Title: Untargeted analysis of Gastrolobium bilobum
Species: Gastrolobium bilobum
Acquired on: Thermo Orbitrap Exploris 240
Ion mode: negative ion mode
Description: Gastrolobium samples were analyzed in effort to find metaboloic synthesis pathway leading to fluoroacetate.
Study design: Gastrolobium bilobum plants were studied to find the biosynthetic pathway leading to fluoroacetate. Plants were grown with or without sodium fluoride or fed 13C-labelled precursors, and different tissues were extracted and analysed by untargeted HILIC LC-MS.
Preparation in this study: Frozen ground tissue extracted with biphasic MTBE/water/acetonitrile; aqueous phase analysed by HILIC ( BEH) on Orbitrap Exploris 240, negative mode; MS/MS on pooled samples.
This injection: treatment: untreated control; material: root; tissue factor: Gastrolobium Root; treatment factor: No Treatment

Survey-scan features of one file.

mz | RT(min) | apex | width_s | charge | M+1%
182.8967 | 1.79 | 7.1e4 | 9 | - | -
260.9661 | 1.79 | 4.8e4 | 5 | - | -
209.9343 | 1.79 | 4.7e4 | 3 | - | -
191.9321 | 1.79 | 4.5e4 | 3 | - | -
189.0350 | 1.79 | 1.2e5 | 1 | - | -
188.9331 | 1.79 | 8.8e4 | 7 | - | -
273.8911 | 1.79 | 7.7e4 | 4 | - | -
228.9882 | 1.79 | 6.5e4 | 1 | - | -
177.9031 | 1.79 | 5.9e4 | 8 | - | -
210.9315 | 1.80 | 1.4e5 | 4 | - | -
265.0542 | 1.80 | 1.2e5 | 1 | - | -
219.9630 | 1.80 | 8.2e4 | 7 | - | -
242.9998 | 1.80 | 8.1e4 | 6 | - | -
104.9538 | 1.80 | 5.7e4 | 10 | - | -
208.9346 | 1.80 | 2.9e5 | 5 | - | -
410.8647 | 1.80 | 1.8e5 | 9 | - | -
384.0724 | 1.80 | 1.0e5 | 1 | - | -
264.9345 | 1.80 | 2.2e5 | 10 | - | -
220.0826 | 1.80 | 2.2e5 | 1 | - | -
334.0757 | 1.80 | 4.5e5 | 1 | 1 | 12
232.7639 | 1.80 | 1.2e5 | 2 | - | -
250.9818 | 1.80 | 7.9e4 | 3 | - | -
168.9811 | 1.81 | 5.2e4 | 7 | - | -
288.9466 | 1.81 | 4.9e4 | 4 | - | -
286.9508 | 1.81 | 1.5e5 | 6 | - | -
178.8152 | 1.81 | 6.1e4 | 1 | - | -
328.9977 | 1.81 | 5.6e4 | 5 | - | -
247.9600 | 1.81 | 4.5e4 | 5 | - | -
207.0509 | 1.81 | 4.4e4 | 4 | - | -
174.9540 | 1.81 | 9.6e4 | 6 | - | -
163.0612 | 1.81 | 5.4e4 | 2 | - | -
307.1398 | 1.81 | 4.4e4 | 1 | - | -
146.9386 | 1.81 | 4.0e5 | 11 | - | -
197.9631 | 1.81 | 1.9e5 | 6 | - | -
173.9575 | 1.81 | 9.0e4 | 5 | - | -
230.7663 | 1.81 | 5.9e4 | 4 | - | -
286.9119 | 1.81 | 5.4e4 | 4 | - | -
386.8413 | 1.82 | 7.5e4 | 5 | - | -
322.8930 | 1.82 | 4.9e4 | 4 | - | -
232.9246 | 1.82 | 1.0e5 | 5 | - | -
129.0193 | 1.82 | 5.9e4 | 2 | - | -
478.8520 | 1.82 | 7.7e4 | 7 | - | -
102.9488 | 1.82 | 7.3e4 | 10 | - | -
540.8213 | 1.82 | 4.7e4 | 1 | - | -
280.9831 | 1.82 | 4.6e4 | 4 | - | -
235.9536 | 1.82 | 1.1e5 | 4 | - | -
182.9969 | 1.82 | 6.6e4 | 1 | - | -
345.0828 | 1.83 | 1.3e5 | 1 | - | -
154.9474 | 1.83 | 8.3e4 | 2 | - | -
196.9943 | 1.83 | 7.6e4 | 5 | - | -
210.9692 | 1.83 | 1.2e5 | 4 | - | -
228.0513 | 1.83 | 7.3e4 | 1 | - | -
304.1304 | 1.83 | 1.7e5 | 1 | - | -
155.0099 | 1.83 | 1.4e5 | 1 | - | -
303.0851 | 1.83 | 5.5e4 | 1 | - | -
335.0540 | 1.83 | 4.4e4 | 1 | - | -
299.0884 | 1.83 | 3.9e5 | 1 | 1 | 15
313.1142 | 1.83 | 2.0e5 | 1 | - | -
289.0596 | 1.83 | 1.1e5 | 1 | - | -
316.8746 | 1.83 | 8.7e4 | 8 | - | -
188.0564 | 1.83 | 8.6e4 | 2 | - | -
278.9302 | 1.83 | 7.9e4 | 6 | - | -
384.8621 | 1.83 | 7.7e4 | 4 | - | -
200.9529 | 1.83 | 6.7e4 | 4 | - | -
178.8152 | 1.83 | 5.9e4 | 4 | - | -
316.0790 | 1.83 | 4.9e4 | 1 | - | -
142.9817 | 1.84 | 1.8e5 | 11 | - | -
174.0772 | 1.84 | 7.0e4 | 1 | - | -
444.9729 | 1.84 | 4.9e4 | 8 | - | -
220.9597 | 1.84 | 1.2e5 | 2 | - | -
236.8305 | 1.84 | 9.4e4 | 16 | - | -
57.9757 | 1.84 | 7.8e4 | 11 | - | -
144.9774 | 1.84 | 2.6e5 | 10 | - | -
397.0751 | 1.84 | 9.9e4 | 1 | - | -
329.0880 | 1.85 | 2.4e5 | 1 | - | -
375.0934 | 1.85 | 1.8e5 | 1 | - | -
223.7982 | 1.85 | 6.5e4 | 4 | - | -
242.0438 | 1.85 | 4.8e4 | 2 | - | -
184.9160 | 1.85 | 4.7e4 | 1 | - | -
319.0784 | 1.85 | 1.5e5 | 1 | - | -
234.7613 | 1.85 | 7.7e4 | 1 | - | -
309.0496 | 1.85 | 4.4e4 | 1 | - | -
404.8463 | 1.85 | 7.9e4 | 3 | - | -
174.9556 | 1.85 | 7.4e4 | 2 | - | -
416.8831 | 1.85 | 4.7e4 | 1 | - | -
332.9220 | 1.85 | 2.2e5 | 9 | - | -
472.8337 | 1.86 | 9.1e4 | 7 | - | -
392.8954 | 1.86 | 6.3e4 | 2 | - | -
190.9228 | 1.86 | 4.9e4 | 8 | - | -
100.9048 | 1.86 | 6.0e4 | 5 | - | -
184.9843 | 1.86 | 5.9e4 | 8 | - | -
260.9661 | 1.86 | 4.5e4 | 1 | - | -
182.9779 | 1.86 | 9.1e4 | 11 | - | -
112.9804 | 1.86 | 8.2e4 | 1 | - | -
328.0454 | 1.87 | 1.9e5 | 1 | - | -
227.0571 | 1.87 | 9.2e4 | 6 | - | -
242.9435 | 1.87 | 5.4e4 | 5 | - | -
210.8841 | 1.87 | 1.4e5 | 2 | - | -
367.9067 | 1.87 | 8.0e4 | 3 | - | -
96.9696 | 1.87 | 5.1e4 | 10 | - | -
543.0329 | 1.87 | 7.8e4 | 2 | - | -
248.8872 | 1.87 | 6.6e4 | 3 | - | -
326.9034 | 1.87 | 5.4e5 | 7 | - | -
176.8174 | 1.87 | 4.8e4 | 2 | - | -
98.9719 | 1.88 | 2.1e5 | 9 | - | -
194.9886 | 1.88 | 1.2e5 | 3 | - | -
230.7663 | 1.88 | 6.3e4 | 2 | - | -
258.9159 | 1.88 | 4.4e5 | 8 | - | -
254.9603 | 1.88 | 6.4e4 | 1 | - | -
212.9649 | 1.88 | 5.5e4 | 7 | - | -
164.9286 | 1.88 | 5.0e4 | 3 | - | -
173.0092 | 1.88 | 4.5e4 | 1 | - | -
126.9050 | 1.88 | 1.5e5 | 16 | - | -
157.0618 | 1.88 | 1.5e5 | 1 | - | -
145.0507 | 1.88 | 5.8e4 | 11 | - | -
267.0722 | 1.88 | 5.0e4 | 4 | - | -
256.9206 | 1.88 | 4.6e4 | 8 | - | -
344.0492 | 1.89 | 9.9e4 | 3 | - | -
299.0984 | 1.89 | 6.9e4 | 1 | - | -
395.8939 | 1.89 | 6.3e4 | 6 | - | -
324.9080 | 1.89 | 6.2e4 | 2 | - | -
254.9264 | 1.89 | 5.8e4 | 6 | - | -
444.9726 | 1.89 | 4.9e4 | 2 | - | -
217.0228 | 1.89 | 4.5e4 | 2 | - | -
59.0138 | 1.89 | 5.3e5 | 1 | - | -
269.0878 | 1.89 | 5.1e5 | 2 | 1 | 13
299.9192 | 1.89 | 1.8e5 | 8 | - | -
163.9858 | 1.89 | 1.5e5 | 10 | - | -
226.8012 | 1.89 | 1.3e5 | 11 | - | -
243.0552 | 1.89 | 1.1e5 | 4 | - | -
212.8818 | 1.89 | 8.6e4 | 3 | - | -
164.9570 | 1.89 | 8.0e4 | 5 | - | -
68.9957 | 1.89 | 4.2e5 | 5 | - | -
212.9792 | 1.89 | 3.9e5 | 11 | - | -
131.0350 | 1.89 | 3.2e5 | 2 | - | -
168.9894 | 1.89 | 2.0e5 | 11 | - | -
344.9790 | 1.89 | 2.0e5 | 9 | - | -
133.0506 | 1.89 | 1.5e5 | 2 | - | -
313.1142 | 1.89 | 1.3e5 | 2 | - | -
100.9046 | 1.89 | 9.4e4 | 1 | - | -
231.0454 | 1.89 | 6.4e4 | 1 | - | -
188.8876 | 1.89 | 5.0e4 | 2 | - | -
101.0244 | 1.89 | 5.1e5 | 2 | - | -
149.0455 | 1.89 | 3.5e5 | 1 | - | -
318.9798 | 1.89 | 3.1e5 | 11 | - | -
87.0087 | 1.89 | 2.6e5 | 4 | - | -
229.0483 | 1.89 | 2.6e5 | 1 | - | -
129.9758 | 1.89 | 2.3e5 | 9 | - | -
256.0826 | 1.89 | 2.0e5 | 1 | - | -
174.9559 | 1.89 | 1.2e5 | 1 | - | -
144.9918 | 1.89 | 1.0e5 | 10 | - | -
217.0363 | 1.89 | 9.6e4 | 4 | - | -
306.9191 | 1.89 | 8.7e4 | 5 | - | -
219.0146 | 1.89 | 7.5e4 | 3 | - | -
117.0193 | 1.89 | 7.1e4 | 2 | - | -
607.1512 | 1.89 | 7.0e4 | 1 | - | -
294.9823 | 1.89 | 6.8e4 | 4 | - | -
189.0405 | 1.89 | 5.9e4 | 2 | - | -
232.9443 | 1.89 | 5.9e4 | 2 | - | -
129.0193 | 1.89 | 5.6e4 | 1 | - | -
168.9810 | 1.89 | 5.2e4 | 1 | - | -
328.9042 | 1.89 | 4.9e4 | 6 | - | -
119.0350 | 1.90 | 5.3e5 | 2 | - | -
59.0138 | 1.90 | 5.3e5 | 1 | - | -
266.0882 | 1.90 | 3.4e5 | 1 | - | -
255.0722 | 1.90 | 1.2e5 | 4 | - | -
160.0616 | 1.90 | 1.0e5 | 1 | - | -
157.0117 | 1.90 | 6.5e4 | 2 | - | -
540.8214 | 1.90 | 5.8e4 | 4 | - | -
187.8888 | 1.90 | 5.5e4 | 1 | - | -
371.9012 | 1.90 | 4.9e4 | 2 | - | -
191.0197 | 1.90 | 4.8e4 | 1 | - | -
307.0647 | 1.90 | 4.7e4 | 1 | - | -
173.0819 | 1.90 | 2.6e5 | 1 | - | -
244.9854 | 1.90 | 1.9e5 | 12 | - | -
315.0722 | 1.90 | 1.5e5 | 1 | - | -
400.9094 | 1.90 | 1.5e5 | 5 | - | -
131.0714 | 1.90 | 9.7e4 | 1 | - | -
191.0561 | 1.90 | 7.3e4 | 2 | - | -
396.8920 | 1.90 | 5.8e4 | 5 | - | -
322.9141 | 1.90 | 5.7e4 | 2 | - | -
89.9411 | 1.90 | 4.5e4 | 2 | - | -
98.9068 | 1.90 | 3.1e5 | 2 | - | -
462.8784 | 1.90 | 2.2e5 | 4 | - | -
222.0983 | 1.90 | 1.4e5 | 1 | - | -
190.8425 | 1.90 | 1.3e5 | 21 | - | -
530.8658 | 1.90 | 1.1e5 | 3 | - | -
363.9729 | 1.90 | 1.0e5 | 1 | - | -
190.8883 | 1.90 | 9.0e4 | 3 | - | -
536.8840 | 1.90 | 7.6e4 | 3 | - | -
435.8941 | 1.90 | 6.6e4 | 2 | - | -
230.9697 | 1.90 | 1.5e5 | 1 | - | -
468.8967 | 1.90 | 1.4e5 | 2 | - | -
100.9051 | 1.90 | 1.3e5 | 1 | - | -
227.0551 | 1.90 | 1.0e5 | 2 | - | -
220.0826 | 1.90 | 9.1e4 | 2 | - | -
144.8945 | 1.90 | 8.4e4 | 2 | - | -
604.8714 | 1.90 | 5.3e4 | 1 | - | -
374.9067 | 1.90 | 5.0e4 | 3 | - | -
142.8966 | 1.90 | 1.2e5 | 3 | - | -
598.8529 | 1.90 | 7.3e4 | 2 | - | -
182.9992 | 1.90 | 6.3e4 | 1 | - | -
249.9639 | 1.91 | 1.1e5 | 3 | - | -
385.9389 | 1.91 | 1.2e5 | 2 | 1 | 42
250.9761 | 1.91 | 6.3e4 | 4 | - | -
797.8365 | 1.91 | 4.8e4 | 1 | - | -
656.8850 | 1.91 | 5.5e5 | 1 | - | -
724.8722 | 1.91 | 3.8e5 | 1 | 1 | 18
690.8784 | 1.91 | 3.3e5 | 1 | 1 | 18
622.8912 | 1.91 | 1.9e5 | 1 | - | -
860.8468 | 1.91 | 1.6e5 | 1 | - | -
894.8414 | 1.91 | 9.3e4 | 1 | - | -
691.3803 | 1.91 | 9.1e4 | 1 | 2 | 64
204.0857 | 1.91 | 7.2e4 | 4 | - | -
623.3925 | 1.91 | 6.6e4 | 1 | - | -
50.3250 | 1.91 | 5.2e4 | 1 | - | -
121.9131 | 1.91 | 4.8e4 | 1 | - | -
758.8660 | 1.91 | 2.6e5 | 1 | 1 | 18
792.8596 | 1.91 | 2.3e5 | 1 | - | -
234.8322 | 1.91 | 2.0e5 | 22 | - | -
826.8541 | 1.91 | 1.5e5 | 1 | - | -
793.3617 | 1.91 | 6.3e4 | 1 | - | -
91.0114 | 1.91 | 5.8e4 | 1 | - | -
698.8657 | 1.92 | 7.5e4 | 2 | - | -
827.3554 | 1.92 | 6.7e4 | 1 | - | -
657.3872 | 1.92 | 1.0e5 | 1 | 2 | 54
759.3685 | 1.92 | 6.8e4 | 1 | - | -
266.0882 | 1.93 | 2.5e5 | 1 | - | -
293.1243 | 1.93 | 1.6e5 | 2 | - | -
343.0458 | 1.93 | 1.6e5 | 2 | - | -
173.0455 | 1.93 | 4.7e4 | 2 | - | -
145.0142 | 1.93 | 5.5e4 | 2 | - | -
207.0510 | 1.93 | 3.4e5 | 2 | - | -
59.0139 | 1.93 | 1.7e5 | 2 | - | -
295.0647 | 1.93 | 1.2e5 | 1 | - | -
182.9983 | 1.93 | 7.0e4 | 1 | - | -
96.0203 | 1.93 | 4.9e4 | 1 | - | -
161.0456 | 1.94 | 4.7e5 | 2 | 1 | 9
119.0350 | 1.94 | 3.9e5 | 2 | - | -
209.0667 | 1.94 | 3.2e5 | 2 | 1 | 12
101.0244 | 1.94 | 2.7e5 | 2 | - | -
71.0139 | 1.94 | 2.3e5 | 2 | - | -
143.0350 | 1.94 | 2.0e5 | 2 | - | -
321.0729 | 1.94 | 1.0e5 | 2 | - | -
175.0248 | 1.94 | 8.1e4 | 2 | - | -
131.0350 | 1.94 | 1.5e5 | 2 | - | -
142.0510 | 1.94 | 7.8e4 | 1 | - | -
240.0807 | 1.94 | 3.8e5 | 2 | 1 | 23
255.0721 | 1.94 | 7.2e4 | 2 | - | -
231.1350 | 1.94 | 6.0e4 | 2 | - | -
368.9615 | 1.94 | 5.1e4 | 2 | - | -
300.9741 | 1.94 | 4.6e4 | 1 | - | -
68.9957 | 1.94 | 1.4e5 | 1 | - | -
194.9886 | 1.94 | 9.8e4 | 3 | - | -
97.0119 | 1.94 | 8.2e4 | 2 | - | -
307.0648 | 1.94 | 8.1e4 | 2 | - | -
323.0595 | 1.94 | 6.3e4 | 1 | - | -
436.9489 | 1.94 | 5.0e4 | 1 | - | -
61.9884 | 1.95 | 4.2e5 | 1 | - | -
299.0985 | 1.95 | 2.0e5 | 2 | - | -
230.9698 | 1.95 | 1.5e5 | 3 | - | -
84.9907 | 1.95 | 8.6e4 | 3 | - | -
269.0878 | 1.95 | 6.3e4 | 3 | - | -
80.0016 | 1.95 | 5.4e4 | 3 | - | -
229.0481 | 1.95 | 1.3e5 | 1 | - | -
371.1195 | 1.95 | 7.9e4 | 1 | - | -
194.0750 | 1.95 | 5.3e4 | 4 | - | -
212.9792 | 1.95 | 2.5e5 | 7 | - | -
215.0328 | 1.95 | 1.9e5 | 1 | - | -
217.1194 | 1.95 | 1.2e5 | 1 | - | -
182.9991 | 1.95 | 8.9e4 | 1 | - | -
182.9775 | 1.95 | 8.7e4 | 1 | - | -
132.9920 | 1.96 | 3.7e5 | 1 | - | -
100.9336 | 1.96 | 3.4e5 | 2 | - | -
129.9364 | 1.96 | 1.9e5 | 2 | - | -
223.0611 | 1.96 | 3.2e5 | 1 | - | -
68.9957 | 1.96 | 2.0e5 | 1 | - | -
293.1759 | 1.96 | 9.5e4 | 1 | - | -
175.0612 | 1.96 | 6.7e4 | 1 | - | -
309.1194 | 1.96 | 5.2e4 | 1 | - | -
173.0933 | 1.96 | 4.6e4 | 1 | - | -
173.9262 | 1.96 | 3.7e5 | 3 | - | -
329.1090 | 1.96 | 3.7e5 | 1 | - | -
344.9791 | 1.96 | 1.6e5 | 5 | - | -
168.9894 | 1.96 | 1.5e5 | 6 | - | -
144.9919 | 1.96 | 8.5e4 | 3 | - | -
182.9983 | 1.96 | 8.5e4 | 1 | - | -
219.0147 | 1.96 | 5.1e4 | 4 | - | -
118.9926 | 1.96 | 5.1e5 | 8 | - | -
182.9777 | 1.96 | 1.1e5 | 2 | - | -
397.0964 | 1.96 | 6.5e4 | 1 | - | -
327.0934 | 1.96 | 5.8e4 | 1 | - | -
372.0936 | 1.97 | 1.7e5 | 1 | - | -
210.8841 | 1.97 | 1.0e5 | 1 | - | -
163.9858 | 1.97 | 8.2e4 | 6 | - | -
212.8817 | 1.97 | 6.9e4 | 1 | - | -
440.0811 | 1.97 | 5.0e4 | 1 | - | -
273.0204 | 1.97 | 4.6e4 | 6 | - | -
101.9338 | 1.97 | 4.5e4 | 2 | - | -
313.0791 | 1.97 | 4.5e4 | 1 | - | -
144.9235 | 1.97 | 3.6e5 | 2 | - | -
136.8631 | 1.97 | 3.4e5 | 1 | - | -
116.9286 | 1.97 | 1.2e5 | 2 | - | -
171.9470 | 1.97 | 5.8e4 | 2 | - | -
174.9263 | 1.97 | 5.4e4 | 3 | - | -
194.9057 | 1.97 | 4.8e4 | 2 | - | -
100.9049 | 1.97 | 8.2e4 | 4 | - | -
138.8602 | 1.97 | 7.1e4 | 1 | - | -
462.8782 | 1.97 | 8.9e4 | 4 | - | -
455.1020 | 1.98 | 1.5e5 | 1 | - | -
182.9988 | 1.98 | 9.8e4 | 1 | - | -
341.1089 | 1.98 | 6.4e4 | 1 | - | -
670.3123 | 1.98 | 5.6e4 | 1 | 2 | 82
337.0780 | 1.98 | 4.4e4 | 1 | - | -
258.1458 | 1.98 | 4.4e4 | 1 | - | -
377.0857 | 1.98 | 7.7e4 | 1 | - | -
211.0824 | 1.98 | 7.3e4 | 1 | - | -
404.1043 | 1.98 | 6.0e4 | 1 | - | -
191.0561 | 1.98 | 2.3e5 | 3 | - | -
163.0612 | 1.98 | 1.7e5 | 1 | - | -
469.1679 | 1.98 | 1.1e5 | 1 | - | -
262.9761 | 1.98 | 5.3e4 | 4 | - | -
99.0088 | 1.98 | 5.2e4 | 3 | - | -
223.0612 | 1.98 | 4.0e5 | 1 | 1 | 14
105.0193 | 1.98 | 1.3e5 | 2 | - | -
187.1088 | 1.98 | 1.2e5 | 1 | - | -
245.1143 | 1.98 | 6.7e4 | 1 | - | -
68.9957 | 1.99 | 2.3e5 | 1 | - | -
217.1193 | 1.99 | 2.0e5 | 1 | - | -
233.9295 | 1.99 | 1.5e5 | 1 | - | -
239.0563 | 1.99 | 1.4e5 | 1 | - | -
173.0093 | 1.99 | 1.1e5 | 1 | - | -
233.9364 | 1.99 | 9.3e4 | 1 | - | -
233.9706 | 1.99 | 9.0e4 | 1 | - | -
269.0701 | 1.99 | 8.6e4 | 1 | - | -
144.0304 | 1.99 | 6.6e4 | 1 | - | -
274.9741 | 1.99 | 6.2e4 | 1 | - | -
96.0205 | 1.99 | 5.5e4 | 1 | - | -
57.9757 | 1.99 | 5.0e4 | 7 | - | -
287.0522 | 1.99 | 8.9e4 | 1 | - | -
374.0940 | 1.99 | 6.2e4 | 2 | - | -
146.0347 | 1.99 | 6.1e4 | 6 | - | -
357.1039 | 1.99 | 2.7e5 | 2 | - | -
347.0751 | 1.99 | 6.0e4 | 2 | - | -
227.0531 | 1.99 | 5.5e4 | 2 | - | -
425.0914 | 1.99 | 1.1e5 | 1 | - | -
173.0455 | 1.99 | 4.4e4 | 1 | - | -
311.0985 | 2.00 | 1.6e5 | 1 | - | -
182.9980 | 2.00 | 9.3e4 | 2 | - | -
172.9579 | 2.00 | 6.4e4 | 2 | - | -
182.9780 | 2.00 | 1.3e5 | 5 | - | -
180.8996 | 2.00 | 7.4e4 | 3 | - | -
307.0667 | 2.00 | 7.0e4 | 1 | - | -
157.0118 | 2.00 | 4.4e4 | 4 | - | -
326.9034 | 2.00 | 2.6e5 | 4 | - | -
530.8659 | 2.00 | 5.1e4 | 2 | - | -
129.9758 | 2.00 | 2.5e5 | 5 | - | -
258.9159 | 2.00 | 2.0e5 | 6 | - | -
227.0597 | 2.00 | 6.1e4 | 3 | - | -
102.9568 | 2.00 | 5.7e4 | 5 | - | -
417.8547 | 2.00 | 4.4e4 | 1 | - | -
138.8602 | 2.01 | 7.9e4 | 4 | - | -
435.8941 | 2.01 | 7.6e4 | 6 | - | -
68.9958 | 2.01 | 1.9e5 | 1 | - | -
210.0078 | 2.01 | 8.2e4 | 1 | - | -
157.8718 | 2.01 | 6.1e4 | 1 | - | -
203.1037 | 2.01 | 6.0e4 | 1 | - | -
226.8012 | 2.01 | 5.5e4 | 4 | - | -
136.8631 | 2.01 | 4.1e5 | 5 | - | -
155.8742 | 2.01 | 8.3e4 | 5 | - | -
210.8842 | 2.01 | 1.0e5 | 3 | - | -
108.9356 | 2.01 | 4.4e4 | 1 | - | -
101.0244 | 2.02 | 9.4e4 | 1 | - | -
131.0350 | 2.02 | 6.8e4 | 1 | - | -
80.0016 | 2.02 | 5.6e4 | 6 | - | -
96.9696 | 2.02 | 4.6e4 | 4 | - | -
285.0828 | 2.02 | 3.7e5 | 1 | 1 | 14
174.0772 | 2.02 | 2.0e5 | 1 | - | -
403.0669 | 2.02 | 1.9e5 | 1 | - | -
329.1090 | 2.02 | 1.5e5 | 1 | - | -
119.0350 | 2.02 | 8.8e4 | 1 | - | -
345.1037 | 2.02 | 7.0e4 | 1 | - | -
196.0593 | 2.02 | 6.9e4 | 1 | - | -
663.3054 | 2.02 | 5.4e4 | 1 | - | -
188.9331 | 2.02 | 5.1e4 | 6 | - | -
182.9994 | 2.02 | 1.0e5 | 1 | - | -
157.0619 | 2.02 | 5.8e4 | 1 | - | -
389.1304 | 2.02 | 4.5e4 | 1 | - | -
344.1827 | 2.02 | 4.5e4 | 1 | - | -
358.1357 | 2.02 | 2.9e5 | 1 | - | -
469.1675 | 2.02 | 6.9e4 | 1 | - | -
186.0383 | 2.02 | 4.3e5 | 1 | - | -
254.0258 | 2.02 | 1.8e5 | 1 | - | -
373.1355 | 2.02 | 1.7e5 | 1 | - | -
218.9642 | 2.02 | 7.1e4 | 4 | - | -
322.0134 | 2.02 | 6.9e4 | 1 | - | -
263.9812 | 2.02 | 6.3e4 | 1 | - | -
363.1060 | 2.02 | 4.4e4 | 1 | - | -
118.0510 | 2.03 | 4.7e5 | 2 | - | -
203.0286 | 2.03 | 2.8e5 | 1 | - | -
